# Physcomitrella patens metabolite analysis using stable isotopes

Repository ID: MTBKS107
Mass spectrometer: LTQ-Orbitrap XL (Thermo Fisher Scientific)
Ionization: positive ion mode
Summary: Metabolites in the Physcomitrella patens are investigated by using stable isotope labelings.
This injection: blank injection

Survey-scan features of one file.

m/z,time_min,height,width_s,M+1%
253.079,7.19,9.1e3,34,-
151.998,7.19,7.6e3,17,-
107.013,7.19,6.9e3,28,-
143.035,7.19,6.6e3,44,-
190.003,7.22,2.0e4,51,-
264.946,7.22,1.1e4,48,-
196.962,7.22,7.9e3,52,-
578.926,7.22,6.7e3,21,-
578.747,7.22,5.4e3,17,-
324.217,7.22,4.9e3,28,-
202.951,7.25,9.4e3,15,-
434.304,7.25,6.4e3,43,-
349.864,7.25,5.0e3,15,-
267.268,7.25,5.0e3,39,-
149.956,7.29,3.6e4,17,-
296.038,7.29,6.1e3,51,-
281.247,7.29,6.0e3,62,-
143.032,7.29,4.9e3,19,-
321.962,7.32,2.2e4,51,-
179.990,7.32,1.6e4,45,-
181.986,7.32,1.5e4,50,-
197.840,7.32,1.1e4,23,-
122.019,7.32,1.1e4,43,-
223.013,7.32,8.3e3,26,-
1314.624,7.32,7.8e3,7,-
255.232,7.32,7.0e3,59,-
141.995,7.32,6.4e3,23,-
393.220,7.32,6.2e3,25,-
578.779,7.32,5.9e3,17,-
164.998,7.32,5.6e3,26,-
120.024,7.35,2.9e4,45,-
202.951,7.35,1.5e4,9,-
199.995,7.35,1.1e4,77,-
198.001,7.35,1.0e4,45,-
131.011,7.35,1.0e4,68,-
222.961,7.35,9.3e3,43,-
368.238,7.35,8.2e3,84,-
294.000,7.35,7.2e3,39,-
156.966,7.38,5.0e4,13,-
578.828,7.38,8.1e3,19,-
168.016,7.41,6.2e3,73,-
113.132,7.41,5.7e3,44,-
292.959,7.41,4.7e3,17,-
141.516,7.44,7.7e3,13,-
110.021,7.44,7.4e3,13,-
432.309,7.44,7.3e3,48,-
143.046,7.44,6.7e3,26,-
193.143,7.44,5.9e3,40,-
264.022,7.44,4.7e3,15,-
110.522,7.47,2.2e4,39,-
414.298,7.47,7.3e3,20,-
442.293,7.47,6.1e3,43,-
272.020,7.47,5.0e3,17,-
126.955,7.47,4.7e3,20,-
182.982,7.50,1.7e4,39,-
147.034,7.50,6.9e3,41,-
104.537,7.50,6.6e3,13,-
153.982,7.50,6.6e3,45,-
137.132,7.50,6.1e3,33,-
214.065,7.53,9.3e3,36,-
130.010,7.53,7.6e3,24,-
578.948,7.53,6.3e3,36,-
206.022,7.53,5.3e3,18,-
158.000,7.56,1.5e4,22,-
437.346,7.56,1.0e4,67,-
173.033,7.56,7.5e3,36,-
177.031,7.56,7.5e3,51,-
225.996,7.56,6.3e3,43,-
388.342,7.56,5.4e3,56,-
322.902,7.56,5.2e3,22,-
445.174,7.56,4.8e3,30,-
274.901,7.59,7.2e3,59,-
216.003,7.59,5.8e3,59,-
425.858,7.59,5.4e3,33,-
292.941,7.63,2.0e4,37,-
197.833,7.63,1.3e4,62,-
317.899,7.63,1.0e4,40,-
206.434,7.63,8.9e3,26,-
151.998,7.63,8.0e3,23,-
265.006,7.63,7.7e3,40,-
212.952,7.63,7.0e3,23,-
338.965,7.63,6.7e3,25,-
369.196,7.63,6.4e3,59,-
319.899,7.63,6.1e3,26,-
390.111,7.63,4.9e3,44,-
131.950,7.63,4.7e3,14,-
289.237,7.63,4.6e3,9,-
248.931,7.65,3.6e4,65,-
266.942,7.65,1.9e4,44,-
320.954,7.65,1.5e4,53,-
297.082,7.65,1.4e4,113,-
376.039,7.65,1.2e4,55,-
112.956,7.65,1.0e4,40,-
158.951,7.65,1.0e4,66,-
128.971,7.65,8.5e3,53,-
306.059,7.65,8.4e3,74,-
293.899,7.65,8.3e3,37,-
578.681,7.65,7.6e3,9,-
348.070,7.65,7.6e3,44,-
173.027,7.65,7.5e3,63,-
174.128,7.65,7.0e3,24,-
179.005,7.65,4.8e3,13,-
321.894,7.68,5.0e4,45,-
223.064,7.68,4.7e4,184,-
155.993,7.68,3.9e4,22,-
408.788,7.68,2.7e4,57,-
277.061,7.68,1.5e4,31,-
158.954,7.68,1.2e4,30,-
169.998,7.68,1.2e4,57,-
142.962,7.68,1.0e4,56,-
512.822,7.68,9.0e3,32,-
578.747,7.68,8.3e3,60,-
208.944,7.68,7.9e3,51,-
245.429,7.68,7.6e3,19,-
294.264,7.68,7.0e3,90,-
332.120,7.68,6.0e3,53,-
257.071,7.68,5.6e3,22,-
275.889,7.71,3.5e4,43,-
449.814,7.71,2.5e4,60,-
225.951,7.71,2.2e4,36,-
158.956,7.71,2.0e4,22,-
202.951,7.71,2.0e4,19,-
302.020,7.71,1.9e4,47,-
144.485,7.71,1.6e4,18,-
288.919,7.71,1.4e4,43,-
251.914,7.71,1.3e4,45,-
160.957,7.71,1.2e4,60,-
203.946,7.71,1.2e4,25,-
409.031,7.71,9.8e3,55,-
229.437,7.71,9.2e3,27,-
465.877,7.71,9.1e3,50,-
217.425,7.71,8.8e3,57,-
305.894,7.71,8.2e3,62,-
157.996,7.71,8.0e3,19,-
199.978,7.71,7.0e3,53,-
234.943,7.71,6.7e3,58,-
305.892,7.71,6.5e3,54,-
392.815,7.71,6.3e3,23,-
186.995,7.71,5.8e3,12,-
209.983,7.71,5.6e3,12,-
406.792,7.71,5.5e3,44,-
117.929,7.71,4.8e3,36,-
232.984,7.74,1.7e4,19,-
216.946,7.74,1.3e4,22,-
232.975,7.74,1.3e4,20,-
578.906,7.74,1.1e4,12,-
294.955,7.74,9.5e3,55,-
285.066,7.74,7.4e3,71,-
158.944,7.74,7.1e3,28,-
172.170,7.74,7.1e3,33,-
258.983,7.74,7.0e3,12,-
578.993,7.74,6.7e3,25,-
258.886,7.77,3.1e4,83,-
347.874,7.77,2.2e4,46,-
199.991,7.77,1.9e4,42,-
277.965,7.77,1.5e4,66,-
135.479,7.77,1.0e4,68,-
578.820,7.77,9.8e3,21,-
578.843,7.77,8.0e3,15,-
410.223,7.77,7.5e3,82,-
236.184,7.77,5.5e3,90,-
525.715,7.77,5.1e3,20,-
702.214,7.77,4.6e3,13,-
246.935,7.80,3.4e4,81,-
199.983,7.80,1.8e4,19,-
232.975,7.80,1.5e4,28,-
117.935,7.80,1.2e4,26,-
355.846,7.80,8.7e3,57,-
445.174,7.80,6.9e3,22,-
150.456,7.80,6.9e3,23,-
158.939,7.80,6.5e3,22,-
214.456,7.80,6.2e3,10,-
158.982,7.80,5.9e3,25,-
228.019,7.82,6.0e4,48,-
235.076,7.82,1.1e4,75,-
208.420,7.82,9.3e3,31,-
310.053,7.82,7.0e3,17,-
264.048,7.82,6.8e3,19,-
380.957,7.82,5.9e3,31,-
177.033,7.82,5.8e3,61,-
183.988,7.85,4.6e4,263,-
243.019,7.85,1.8e4,50,-
312.113,7.85,1.7e4,62,-
335.012,7.85,1.2e4,57,-
150.457,7.85,1.2e4,27,-
437.863,7.85,9.6e3,47,-
211.474,7.85,9.2e3,15,-
220.936,7.85,8.6e3,35,-
578.851,7.85,7.6e3,14,-
438.218,7.85,6.8e3,67,-
176.922,7.85,6.4e3,30,-
183.963,7.85,6.3e3,31,-
111.520,7.85,6.2e3,45,-
231.926,7.85,6.2e3,14,-
227.935,7.85,5.0e3,39,-
168.016,7.85,5.0e3,15,-
147.970,7.88,3.6e4,57,-
228.933,7.88,2.8e4,39,-
158.956,7.88,2.3e4,10,-
301.888,7.88,2.1e4,60,-
160.965,7.88,1.4e4,60,-
578.695,7.88,1.1e4,34,-
215.007,7.88,8.7e3,24,-
242.427,7.88,7.8e3,34,-
155.143,7.88,7.8e3,37,-
257.034,7.88,7.6e3,70,-
249.970,7.88,6.8e3,87,-
315.093,7.88,5.6e3,31,-
179.005,7.88,5.1e3,13,-
229.987,7.88,4.8e3,24,-
190.951,7.91,1.6e4,57,-
185.985,7.91,1.3e4,27,-
466.817,7.91,1.2e4,51,-
237.938,7.91,9.7e3,36,-
159.958,7.91,9.0e3,60,-
156.976,7.91,8.0e3,89,-
170.971,7.91,6.7e3,26,-
169.472,7.91,6.4e3,19,-
262.050,7.91,6.2e3,32,-
264.946,7.91,4.7e3,8,-
208.980,7.91,4.7e3,13,-
279.909,7.94,3.0e4,60,-
494.812,7.94,2.4e4,39,-
590.061,7.94,1.8e4,77,40
273.066,7.94,1.7e4,75,-
219.019,7.94,1.7e4,171,-
203.983,7.94,1.3e4,59,-
186.949,7.94,9.7e3,38,-
453.804,7.94,8.6e3,50,-
100.956,7.94,7.3e3,53,-
332.886,7.94,6.1e3,32,-
158.941,7.94,5.8e3,43,-
191.948,7.94,5.6e3,15,-
162.956,7.96,2.1e4,64,-
186.951,7.96,1.9e4,22,-
294.937,7.96,1.3e4,41,-
578.641,7.96,1.1e4,21,-
578.604,7.96,9.2e3,34,-
243.978,7.96,7.4e3,62,-
274.930,7.99,2.7e4,75,-
200.988,7.99,2.5e4,57,-
148.958,7.99,2.0e4,51,-
379.870,7.99,7.3e3,44,-
158.947,7.99,7.0e3,53,-
272.942,7.99,6.7e3,38,-
158.975,7.99,6.5e3,51,-
256.998,7.99,6.1e3,55,-
175.977,7.99,6.0e3,15,-
158.974,7.99,6.0e3,12,-
187.994,7.99,5.9e3,84,-
159.962,8.02,6.3e4,59,-
155.993,8.02,5.6e4,44,-
218.024,8.02,3.3e4,64,-
217.003,8.02,3.2e4,19,-
253.910,8.02,1.7e4,60,-
494.830,8.02,1.0e4,39,-
243.038,8.02,8.7e3,60,-
174.977,8.02,7.8e3,60,-
131.998,8.02,7.3e3,31,-
199.975,8.02,6.9e3,20,-
578.734,8.02,6.5e3,24,-
561.107,8.02,6.4e3,88,-
447.819,8.02,5.6e3,46,-
240.039,8.02,5.5e3,44,-
145.930,8.05,2.7e4,48,-
174.033,8.05,2.3e4,71,-
215.024,8.05,1.4e4,61,-
578.623,8.05,9.1e3,21,-
158.949,8.05,7.3e3,39,-
227.978,8.05,7.2e3,33,-
106.992,8.05,6.5e3,43,-
200.422,8.05,6.0e3,15,-
186.944,8.05,5.4e3,41,-
592.058,8.05,5.2e3,19,-
114.971,8.05,5.1e3,36,-
141.956,8.08,1.1e4,12,-
222.921,8.08,1.1e4,44,-
176.922,8.08,9.3e3,34,-
578.655,8.08,8.6e3,26,-
202.988,8.08,7.6e3,57,-
102.536,8.08,6.8e3,24,-
230.988,8.08,6.3e3,19,-
349.908,8.08,6.2e3,29,-
171.969,8.08,6.1e3,22,-
187.953,8.08,6.0e3,46,-
271.973,8.08,5.9e3,28,-
190.995,8.08,4.8e3,12,-
185.985,8.11,1.3e4,9,-
159.985,8.11,7.4e3,93,-
578.770,8.11,6.3e3,31,-
245.988,8.11,6.3e3,150,-
257.055,8.11,5.6e3,39,-
181.011,8.11,5.2e3,51,-
153.127,8.11,5.2e3,17,-
272.090,8.11,5.1e3,15,-
248.993,8.13,9.9e3,26,-
244.998,8.13,8.8e3,152,-
160.960,8.13,8.1e3,60,-
281.247,8.13,6.1e3,14,-
171.101,8.13,4.8e3,14,-
202.029,8.16,1.5e4,17,-
277.006,8.16,5.8e3,9,-
280.004,8.16,5.3e3,16,-
214.988,8.16,4.8e3,12,-
262.990,8.16,4.6e3,10,-
228.986,8.19,2.1e4,7,-
254.949,8.19,1.1e4,66,-
299.082,8.19,7.7e3,55,-
578.586,8.19,6.8e3,22,-
110.522,8.22,1.9e4,27,-
205.143,8.22,7.7e3,14,-
578.489,8.22,7.1e3,22,-
557.172,8.22,6.7e3,26,-
232.039,8.22,6.2e3,81,-
245.429,8.22,5.8e3,14,-
271.087,8.25,5.0e4,55,-
186.946,8.25,8.1e3,28,-
251.950,8.25,6.6e3,44,-
232.966,8.25,6.4e3,14,-
111.968,8.28,6.9e3,35,-
116.970,8.28,5.9e3,48,-
220.936,8.28,4.9e3,22,-
154.995,8.28,4.8e3,14,-
225.987,8.31,2.8e4,55,-
228.986,8.31,2.6e4,17,26
263.865,8.31,8.6e3,64,-
185.972,8.31,7.4e3,53,-
145.924,8.31,5.9e3,85,-
143.997,8.31,5.6e3,21,-
274.901,8.31,5.4e3,12,-
172.996,8.31,5.3e3,12,-
320.936,8.31,4.9e3,14,-
140.962,8.31,4.8e3,31,-
315.077,8.31,4.7e3,19,-
135.945,8.34,6.0e3,45,-
248.995,8.34,5.7e3,12,-
174.128,8.34,5.4e3,50,-
158.982,8.34,5.0e3,28,-
302.896,8.36,1.7e4,127,-
202.951,8.36,1.4e4,44,-
116.971,8.36,5.5e3,16,-
238.918,8.36,5.2e3,12,-
158.976,8.36,4.9e3,15,-
116.976,8.39,7.3e3,55,-
117.935,8.39,6.6e3,28,-
202.971,8.39,6.5e3,57,-
186.984,8.39,4.9e3,14,-
158.956,8.42,2.3e4,14,-
157.996,8.42,9.5e3,66,-
305.894,8.42,6.9e3,27,-
186.971,8.42,6.3e3,48,-
186.940,8.42,5.6e3,14,-
332.887,8.42,5.5e3,9,-
158.952,8.42,5.1e3,10,-
227.201,8.42,4.9e3,16,-
206.006,8.42,4.8e3,10,-
110.520,8.45,1.1e4,7,-
260.053,8.45,8.9e3,116,-
199.996,8.45,8.6e3,38,-
219.031,8.45,6.4e3,21,-
315.093,8.45,6.3e3,39,-
163.940,8.45,5.3e3,43,-
249.091,8.45,4.8e3,17,-
271.014,8.45,4.8e3,23,-
186.963,8.48,1.3e4,23,-
199.985,8.48,1.3e4,9,-
153.127,8.48,5.7e3,12,-
238.928,8.48,5.5e3,50,-
175.977,8.51,5.2e4,7,-
158.958,8.51,3.1e4,40,-
241.998,8.51,1.8e4,9,-
132.006,8.51,8.0e3,16,-
172.973,8.51,5.3e3,23,-
184.997,8.54,3.7e4,11,-
205.003,8.54,2.5e4,11,-
1118.723,8.54,2.5e4,9,-
1101.696,8.54,2.3e4,11,-
193.029,8.54,2.1e4,7,-
268.006,8.54,1.9e4,9,-
231.019,8.54,1.6e4,9,-
140.987,8.54,1.5e4,11,-
158.007,8.54,1.3e4,28,-
182.981,8.54,1.1e4,21,-
168.123,8.54,1.0e4,20,-
186.997,8.54,9.5e3,7,-
197.001,8.54,9.2e3,11,-
246.030,8.54,8.6e3,11,-
218.982,8.54,8.4e3,68,-
235.014,8.54,7.6e3,7,-
198.977,8.54,7.2e3,9,-
190.029,8.54,6.6e3,7,-
146.019,8.54,6.5e3,11,-
578.707,8.54,6.4e3,39,-
578.308,8.54,5.9e3,26,-
250.209,8.54,5.3e3,24,-
122.096,8.57,3.9e4,5,-
178.045,8.57,2.3e4,9,-
204.045,8.57,1.5e4,7,-
163.018,8.57,1.4e4,18,-
249.995,8.57,1.4e4,11,-
